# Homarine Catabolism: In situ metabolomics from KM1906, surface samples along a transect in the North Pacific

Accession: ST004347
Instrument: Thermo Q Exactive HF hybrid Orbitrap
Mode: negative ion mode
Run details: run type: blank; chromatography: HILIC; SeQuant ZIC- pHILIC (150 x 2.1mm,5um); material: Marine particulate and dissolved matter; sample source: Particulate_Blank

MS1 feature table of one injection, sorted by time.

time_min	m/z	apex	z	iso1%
2.62	219.175	4.4e4	-	-
2.63	98.955	6.8e4	-	-
2.65	61.001	1.9e5	-	-
2.65	136.947	9.8e4	-	-
2.65	101.023	8.8e4	-	-
2.65	126.986	7.5e4	-	-
2.65	369.301	5.5e4	-	-
2.65	93.017	4.9e4	-	-
2.66	140.009	1.3e5	-	-
2.66	326.188	5.5e4	-	-
2.66	95.982	5.2e4	-	-
2.68	170.996	8.8e4	-	-
2.68	198.954	8.2e4	-	-
2.71	122.966	6.8e4	-	-
2.73	227.116	8.4e4	-	-
2.73	128.034	5.3e4	-	-
2.76	184.937	8.0e4	-	-
2.77	265.157	7.1e4	-	-
2.80	114.935	1.9e5	-	-
2.80	61.017	1.0e5	-	-
2.80	241.217	6.7e4	-	-
2.80	326.188	5.6e4	-	-
2.82	83.024	3.7e5	-	-
2.82	91.980	4.1e4	-	-
2.83	109.040	3.8e5	-	-
2.83	107.035	2.9e5	-	-
2.83	91.029	1.9e5	-	-
2.83	120.056	1.5e5	-	-
2.83	68.013	1.1e5	-	-
2.83	105.045	9.1e4	-	-
2.83	171.066	8.0e4	-	-
2.83	88.039	7.5e4	-	-
2.83	253.217	6.2e4	-	-
2.83	96.969	4.3e4	-	-
2.85	132.056	2.0e5	-	-
2.88	114.019	5.5e4	-	-
2.90	292.192	7.2e4	-	-
2.91	61.017	3.0e5	-	-
2.91	300.979	1.3e5	-	-
2.93	210.059	3.7e5	-	-
2.93	211.911	2.2e5	-	-
2.93	114.935	2.1e5	-	-
2.93	63.961	5.6e4	-	-
2.93	122.071	4.6e4	-	-
2.94	151.039	9.1e4	-	-
2.94	99.044	8.1e4	-	-
2.96	227.112	1.1e5	-	-
2.96	72.992	9.2e4	-	-
2.96	158.126	6.0e4	-	-
2.96	123.980	4.9e4	-	-
2.96	61.036	4.7e4	-	-
2.97	112.998	9.9e4	-	-
2.97	128.053	8.8e4	-	-
2.97	135.035	7.4e4	-	-
2.97	146.024	6.3e4	-	-
2.97	358.881	5.6e4	-	-
2.99	212.017	1.5e5	-	-
2.99	248.080	9.7e4	-	-
2.99	255.992	9.6e4	-	-
2.99	326.188	6.7e4	-	-
3.00	141.000	2.9e5	-	-
3.02	95.024	8.1e4	-	-
3.02	65.997	7.2e4	-	-
3.02	188.093	6.8e4	-	-
3.02	165.018	6.8e4	-	-
3.03	82.029	7.2e4	-	-
3.03	124.050	6.8e4	-	-
3.03	474.286	6.7e4	-	-
3.03	185.010	5.5e4	-	-
3.05	196.910	1.9e5	-	-
3.05	61.115	1.1e5	-	-
3.05	312.172	7.5e4	-	-
3.05	128.034	5.8e4	-	-
3.06	130.063	3.1e5	-	-
3.06	143.070	6.6e4	-	-
3.08	61.001	2.2e5	-	-
3.08	257.989	9.2e4	-	-
3.08	79.956	5.3e4	-	-
3.09	325.184	3.0e5	-	-
3.09	238.127	8.1e4	-	-
3.09	369.301	7.6e4	-	-
3.11	74.993	3.6e5	-	-
3.11	212.134	1.3e5	-	-
3.14	195.905	8.2e4	-	-
3.14	126.904	7.2e4	-	-
3.14	124.028	6.4e4	-	-
3.16	286.912	1.7e5	-	-
3.16	474.286	8.7e4	-	-
3.16	157.086	8.4e4	-	-
3.16	81.045	7.5e4	-	-
3.16	99.019	5.4e4	-	-
3.17	114.935	1.9e5	-	-
3.17	248.080	6.9e4	-	-
3.19	194.939	1.5e5	-	-
3.19	65.997	1.2e5	-	-
3.19	117.055	7.5e4	-	-
3.19	63.961	5.7e4	-	-
3.20	140.965	7.2e4	-	-
3.20	156.943	5.0e4	-	-
3.22	105.045	1.0e5	-	-
